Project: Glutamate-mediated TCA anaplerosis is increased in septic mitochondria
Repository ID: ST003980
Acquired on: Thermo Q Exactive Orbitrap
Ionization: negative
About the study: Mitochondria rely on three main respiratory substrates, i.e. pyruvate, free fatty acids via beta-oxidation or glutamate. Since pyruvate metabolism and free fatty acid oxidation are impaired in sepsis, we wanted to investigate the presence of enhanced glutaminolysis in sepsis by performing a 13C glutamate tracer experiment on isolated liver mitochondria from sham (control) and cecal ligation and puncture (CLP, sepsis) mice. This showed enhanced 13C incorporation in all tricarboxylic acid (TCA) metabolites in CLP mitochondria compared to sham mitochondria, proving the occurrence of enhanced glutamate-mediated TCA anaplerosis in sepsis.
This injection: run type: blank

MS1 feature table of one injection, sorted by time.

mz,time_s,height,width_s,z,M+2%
266.140,60,1.0e6,8,1,-
305.024,60,6.9e5,7,1,-
291.008,60,2.6e5,7,-,-
348.144,60,2.2e5,8,-,-
112.986,60,2.2e5,13,-,-
116.973,60,1.9e5,11,-,-
127.002,60,2.0e6,10,-,-
140.121,60,1.6e6,11,-,-
183.131,60,5.2e5,11,-,-
252.125,60,3.1e5,10,-,-
241.107,60,2.9e5,10,-,-
219.007,60,1.8e5,19,-,-
139.115,61,2.6e5,11,-,-
299.007,63,3.1e5,9,-,-
217.004,64,3.2e6,22,1,-
202.988,67,5.7e5,21,1,-
150.983,68,3.4e5,19,-,-
141.017,73,3.3e6,2,-,-
141.017,80,3.9e6,8,-,-
132.868,82,6.5e5,26,-,-
134.865,82,3.6e5,26,-,-
136.863,82,1.8e5,25,-,-
170.834,82,1.8e5,5,-,-
214.982,82,3.6e5,8,-,-
172.958,82,3.0e5,4,-,-
154.960,82,2.5e5,8,-,-
155.002,83,4.8e5,5,-,-
334.970,83,3.5e5,4,-,-
292.959,83,2.5e5,4,-,-
154.948,83,1.7e5,4,-,-
186.101,84,3.9e6,4,1,2
222.077,84,2.6e6,4,1,33
246.122,84,1.5e6,4,1,-
124.067,84,8.2e5,4,-,-
185.094,84,7.1e5,4,-,-
232.106,84,4.5e5,4,-,-
288.091,84,3.6e5,4,-,-
117.050,84,3.4e5,4,1,-
167.084,84,2.9e5,4,-,-
346.211,84,2.6e5,4,1,-
278.112,84,2.6e5,4,-,-
262.117,84,2.6e5,4,-,-
249.097,84,2.5e5,4,-,-
184.088,84,2.4e5,4,-,-
246.080,84,2.1e5,4,-,-
324.058,84,2.0e5,4,-,-
221.071,84,2.0e5,4,-,-
93.050,84,1.9e5,4,-,-
92.044,84,1.7e5,4,-,-
373.209,84,1.7e5,3,-,-
91.037,84,1.5e5,4,-,-
105.050,84,1.5e5,3,-,-
184.137,85,4.3e5,11,-,-
263.126,85,3.7e5,5,1,-
89.025,97,1.6e6,47,-,-
115.921,97,1.1e6,12,-,-
99.009,97,5.3e5,111,-,-
130.944,97,2.6e5,14,-,-
99.926,97,2.2e5,16,-,-
284.260,97,2.1e5,45,-,-
119.035,97,2.0e5,6,-,-
100.934,97,1.6e5,11,-,-
263.995,97,1.6e5,27,-,-
299.007,98,1.7e5,14,-,-
127.015,99,2.1e6,58,-,-
116.929,99,9.0e5,20,-,-
185.044,99,1.6e5,17,-,-
305.024,99,1.5e5,18,-,-
291.990,100,4.3e5,57,-,-
334.970,101,1.9e5,18,-,-
313.019,102,3.0e5,19,-,-
271.008,103,6.3e5,20,-,-
235.041,103,3.4e5,21,-,-
214.982,103,3.7e5,20,-,-
265.033,103,2.7e5,16,-,-
198.967,103,1.9e5,18,-,-
256.992,104,2.4e6,19,-,-
223.021,104,1.6e6,20,-,-
299.003,104,1.3e6,18,-,-
216.977,104,3.3e5,19,-,-
258.988,104,8.7e5,18,-,-
241.107,104,3.3e5,20,-,-
218.973,104,2.2e5,17,-,-
156.956,104,1.6e5,18,-,-
119.035,106,1.5e5,7,-,-
273.004,106,1.6e5,19,-,-
196.971,107,6.1e5,19,-,-
163.000,107,3.7e5,18,-,-
154.960,107,3.2e5,19,-,-
261.018,107,2.8e5,40,-,-
238.982,107,1.7e5,18,-,-
242.977,108,4.2e5,40,-,-
139.000,108,3.6e5,44,-,-
193.030,108,2.5e5,23,-,-
244.972,108,1.5e5,19,-,-
284.987,109,2.5e5,25,-,-
263.036,109,2.6e6,36,1,2
222.029,109,8.7e5,42,1,-
209.006,109,1.9e5,35,-,-
176.999,109,1.7e5,38,-,-
303.029,109,1.6e5,22,-,-
140.995,109,1.5e5,39,-,-
181.010,110,2.3e6,16,1,10
161.004,110,2.4e5,37,-,-
285.024,111,2.9e5,41,-,-
181.010,112,2.3e6,29,-,-
261.093,112,2.4e5,34,-,-
205.030,112,2.1e5,35,-,-
249.021,112,4.8e5,37,1,-
207.010,113,2.6e6,38,-,-
235.005,114,1.9e5,32,-,-
192.994,117,6.5e5,32,-,-
132.868,121,5.0e5,44,-,-
166.995,121,3.5e5,34,-,-
134.865,121,3.1e5,44,-,-
178.978,121,2.5e5,31,-,-
118.993,121,2.5e5,42,-,-
191.015,121,1.7e5,38,-,-
137.004,123,6.0e5,45,-,-
94.993,123,2.9e5,37,-,-
150.983,125,1.6e5,33,-,-
134.866,126,2.0e5,44,-,-
164.999,130,1.5e6,40,-,-
180.018,130,4.1e5,48,-,-
141.017,132,3.7e6,10,-,-
141.017,142,3.3e6,7,-,-
163.004,145,2.7e5,8,-,-
141.017,147,3.3e6,10,-,-
141.017,158,3.3e6,9,-,-
141.017,168,3.6e6,7,-,-
141.017,174,3.8e6,7,-,-
99.009,188,4.0e5,8,-,-
121.030,192,1.2e6,22,-,-
99.009,200,3.9e5,7,-,-
121.030,208,1.2e6,15,-,-
141.017,216,3.9e6,2,-,-
113.025,217,1.8e5,2,-,-
119.035,271,1.5e5,11,-,-
127.015,284,1.7e6,177,-,-
119.035,291,1.7e5,24,-,-
113.025,304,2.0e5,104,-,-
127.015,305,1.8e6,22,-,-
119.035,308,1.5e5,7,-,-
114.056,308,1.0e6,219,1,-
148.041,309,1.1e6,169,-,-
127.015,318,1.9e6,8,-,-
112.986,318,2.2e5,222,-,-
119.035,318,1.5e5,12,-,-
127.015,325,2.1e6,10,-,-
113.025,325,1.9e5,10,-,-
256.992,329,3.2e5,129,-,-
164.999,329,1.8e5,49,-,-
179.015,331,1.0e6,87,-,-
127.015,337,2.3e6,10,-,-
113.025,337,1.9e5,2,-,-
119.035,337,1.8e5,5,-,-
119.035,339,2.0e5,4,-,-
207.010,339,2.5e5,72,-,-
119.035,343,1.8e5,2,-,-
119.035,346,1.9e5,2,-,-
119.035,349,1.9e5,4,-,-
119.035,355,1.9e5,8,-,-
127.015,362,2.3e6,20,-,-
112.098,364,2.5e6,6,-,-
139.081,364,1.1e6,6,-,-
337.172,364,6.5e5,5,-,-
247.061,364,2.6e5,6,-,-
255.060,364,2.6e5,7,-,-
359.154,364,2.5e5,5,-,-
381.137,364,1.6e5,5,-,-
179.074,364,3.6e6,7,-,-
156.085,364,2.1e6,7,-,-
138.075,364,1.3e6,6,-,-
239.095,364,1.1e6,7,-,-
261.077,364,1.1e6,8,-,-
156.088,364,4.6e5,6,-,-
178.067,364,4.2e5,7,-,-
137.068,364,3.8e5,5,-,-
111.092,364,3.2e5,6,-,-
225.079,364,2.2e5,7,-,-
343.080,364,1.8e5,8,-,-
155.079,365,3.7e5,6,-,-
113.025,366,2.3e5,29,-,-
119.035,367,2.6e5,14,-,-
119.035,376,2.6e5,7,-,-
280.178,378,4.2e5,231,-,-
127.015,379,2.8e6,17,-,-
156.103,379,2.4e6,233,-,-
121.030,379,1.7e6,186,-,-
211.135,379,1.0e6,770,1,-
202.988,379,5.7e5,236,-,-
119.035,383,2.5e5,5,-,-
127.015,383,2.3e6,5,-,-
119.035,388,2.4e5,9,-,-
308.209,388,1.8e5,213,-,-
190.109,392,1.8e5,192,-,-
127.015,399,2.9e6,17,-,-
227.091,399,2.8e5,210,-,-
119.035,400,3.0e5,8,-,-
89.025,402,1.9e6,57,-,-
132.067,402,2.7e5,210,-,-
72.993,402,1.8e5,190,-,-
119.035,403,2.9e5,5,-,-
242.213,407,1.5e5,183,-,-
119.035,409,2.6e5,3,-,-
228.198,413,1.9e5,231,-,-
127.015,415,2.8e6,18,-,-
119.035,415,3.0e5,7,-,-
119.035,421,3.5e5,4,-,-
127.015,423,3.0e6,4,-,-
246.172,423,1.6e5,178,-,-
163.004,426,3.0e5,10,-,-
134.025,426,3.0e5,130,-,-
154.997,426,1.7e5,124,-,-
140.108,428,2.6e6,281,-,-
127.015,432,3.4e6,18,-,-
119.035,432,4.4e5,17,-,-
98.061,433,3.0e5,274,-,-
262.167,433,7.4e5,223,-,-
119.035,443,3.9e5,5,-,-
354.178,448,1.7e5,188,-,-
322.188,450,7.9e5,217,-,-
119.035,450,3.5e5,4,-,-
119.035,452,4.3e5,2,-,-
306.193,455,2.0e5,175,-,-
174.993,461,2.2e5,152,-,-
141.112,469,2.2e5,204,-,-
99.009,472,5.8e5,327,-,-
119.035,472,4.1e5,6,-,-
119.035,477,4.5e5,9,-,-
94.981,480,2.2e5,149,-,-
119.035,484,3.6e5,3,-,-
204.028,485,1.5e5,78,-,-
119.035,487,3.5e5,4,-,-
263.013,488,1.5e5,97,-,-
234.977,489,2.2e5,130,-,-
231.979,490,2.0e5,109,-,-
203.024,492,6.8e5,112,-,-
220.997,492,1.7e5,104,-,-
119.035,493,3.6e5,6,-,-
325.018,493,1.9e5,96,-,-
172.135,493,2.9e5,9,-,-
236.993,494,2.3e5,123,-,-
321.131,494,2.6e5,5,-,-
323.110,496,3.1e5,109,-,-
195.052,496,2.1e5,53,-,-
365.033,498,3.2e5,99,-,-
189.009,498,1.8e5,91,-,-
283.030,499,1.0e6,117,-,-
119.035,499,3.6e5,5,-,-
227.055,499,1.8e5,69,-,-
188.130,499,1.7e5,77,-,-
155.002,500,4.3e5,133,-,-
183.028,501,3.8e5,111,-,-
241.107,502,1.8e6,129,-,-
202.027,502,5.8e5,118,-,-
156.991,502,3.7e5,130,-,-
202.030,502,3.2e5,106,-,-
113.025,502,2.6e5,162,-,-
300.128,502,2.5e5,136,-,-
299.007,502,1.2e6,122,-,-
285.027,502,1.7e5,94,-,-
143.992,502,1.6e5,71,-,-
141.014,504,1.7e5,12,-,-
181.010,507,5.1e5,213,-,-
203.033,507,1.5e5,121,-,-
305.024,507,1.8e6,101,-,-
197.044,509,1.5e5,111,-,-
387.027,510,7.0e5,79,-,-
147.020,512,7.4e5,200,-,-
287.995,512,2.7e5,116,-,-
291.990,512,7.8e5,79,-,-
213.039,512,3.0e5,79,-,-
169.012,512,2.3e5,153,-,-
199.023,512,2.2e5,95,-,-
242.110,512,1.9e5,107,-,-
306.027,512,1.8e5,73,-,-
127.015,513,3.9e6,86,-,-
116.929,513,2.0e6,115,-,-
157.012,513,6.3e5,118,-,-
119.035,513,3.8e5,16,-,-
253.031,513,1.8e5,117,-,-
469.031,513,1.7e5,57,-,-
201.039,513,3.9e5,61,-,-
258.988,513,2.1e5,63,-,-
381.011,514,4.8e5,108,1,-
215.054,514,3.5e5,54,-,-
223.021,515,2.9e6,118,1,-
174.114,515,1.9e6,9,1,-
349.050,515,3.6e5,52,1,-
185.044,516,3.5e6,69,-,-
245.053,516,1.5e5,56,-,-
263.036,519,4.5e5,47,-,-
327.056,519,2.2e5,48,-,-
343.033,519,1.8e5,44,-,-
285.133,519,3.9e5,53,-,-
232.976,519,3.4e5,81,-,-
263.995,519,1.6e5,60,-,-
178.973,520,3.2e5,11,-,-
299.003,520,2.5e5,44,-,-
96.970,520,1.2e6,11,-,-
218.007,520,4.3e5,121,-,-
261.030,520,3.8e5,63,-,-
267.047,521,6.4e5,63,-,-
229.070,521,7.7e5,39,-,-
78.959,521,5.8e5,12,-,-
345.277,521,4.2e5,7,1,-
185.031,521,1.9e5,56,-,-
223.000,521,1.5e5,9,-,-
140.918,522,1.9e6,5,-,-
221.025,522,1.2e6,213,1,-
222.921,522,2.8e5,5,-,-
324.117,522,1.9e5,5,-,-
186.047,523,2.7e5,51,-,-
321.232,523,3.0e5,14,-,-
127.002,524,3.8e6,4,1,-
171.028,524,8.2e5,145,-,-
209.005,524,5.2e5,5,-,-
291.008,524,4.5e5,10,-,-
373.012,524,2.2e5,146,-,-
187.010,525,3.9e5,5,-,-
269.014,525,1.6e5,4,-,-
284.991,525,1.6e5,4,-,-
112.986,526,2.7e5,4,-,-
207.010,526,1.7e5,7,-,-
119.035,527,7.7e5,4,-,-
257.820,527,6.2e5,5,-,-
259.817,527,1.9e5,4,-,-
255.823,527,5.5e5,5,-,-
219.846,527,2.1e5,4,-,-
197.809,528,3.6e6,4,1,47
195.811,528,2.8e6,4,1,-
92.928,528,1.9e6,5,-,-
94.925,528,1.4e6,5,-,-
134.895,528,1.1e6,5,-,-
272.156,528,9.4e5,5,1,59
72.943,528,8.9e5,4,-,-
70.946,528,8.0e5,4,-,-
200.098,528,6.0e5,2,-,-
160.842,528,4.0e5,4,-,-
136.892,528,3.9e5,4,-,-
202.096,528,3.9e5,2,-,-
201.803,528,3.7e5,4,-,-
162.839,528,3.6e5,4,-,-
330.134,528,2.6e5,9,-,-
178.979,528,2.1e5,4,-,-
146.867,528,1.9e5,3,-,-
193.816,528,1.9e5,4,-,-
74.940,528,1.9e5,3,-,-
144.870,528,1.9e5,3,-,-
219.856,528,1.7e5,3,-,-
150.887,528,1.6e5,4,-,-
128.892,528,1.6e5,2,-,-
268.802,528,1.6e5,4,-,-
168.915,528,1.5e5,4,-,-
221.853,528,1.5e5,3,-,-
89.025,529,3.3e6,113,-,-
298.144,529,5.9e5,8,1,32
176.982,529,4.8e5,5,-,-
192.959,529,4.6e5,5,-,-
96.922,529,2.7e5,5,-,-
152.884,529,1.6e5,5,-,-
194.956,529,1.5e5,5,-,-
119.035,529,1.3e6,4,1,-
210.091,529,1.7e5,8,-,-
116.973,530,1.7e6,8,-,-
118.970,530,6.1e5,8,-,-
146.983,530,8.1e5,4,-,-
194.096,530,2.6e5,16,-,-
148.980,530,2.2e5,5,-,-
160.999,531,8.4e5,23,-,-
217.062,531,4.0e5,5,-,-
197.040,531,2.9e5,8,-,-
162.996,531,2.7e5,23,-,-
127.015,532,2.9e6,4,-,-
171.015,532,2.3e5,8,-,-
247.014,532,2.1e5,11,-,-
187.023,532,1.6e5,12,-,-
171.028,532,1.8e6,12,1,-
215.054,532,1.0e6,9,1,-
201.039,532,6.5e5,118,-,-
253.031,532,3.2e5,13,-,-
271.117,532,2.2e5,12,-,-
251.095,533,2.2e5,6,-,-
122.907,533,1.6e6,13,-,-
221.084,534,1.2e6,7,-,-
138.077,534,2.9e5,8,-,-
138.075,535,1.2e6,8,-,-
265.111,535,3.5e5,8,-,-
303.088,535,1.8e5,8,-,-
116.929,536,2.1e6,5,-,-
137.068,536,2.5e5,8,-,-
335.035,536,2.0e5,23,-,-
117.929,536,2.6e5,57,-,-
287.995,538,2.6e5,72,-,-
231.979,538,1.5e5,63,-,-
202.027,539,6.1e5,100,-,-
202.030,539,2.9e5,108,-,-
300.128,539,2.3e5,45,-,-
119.035,539,7.7e5,5,-,-
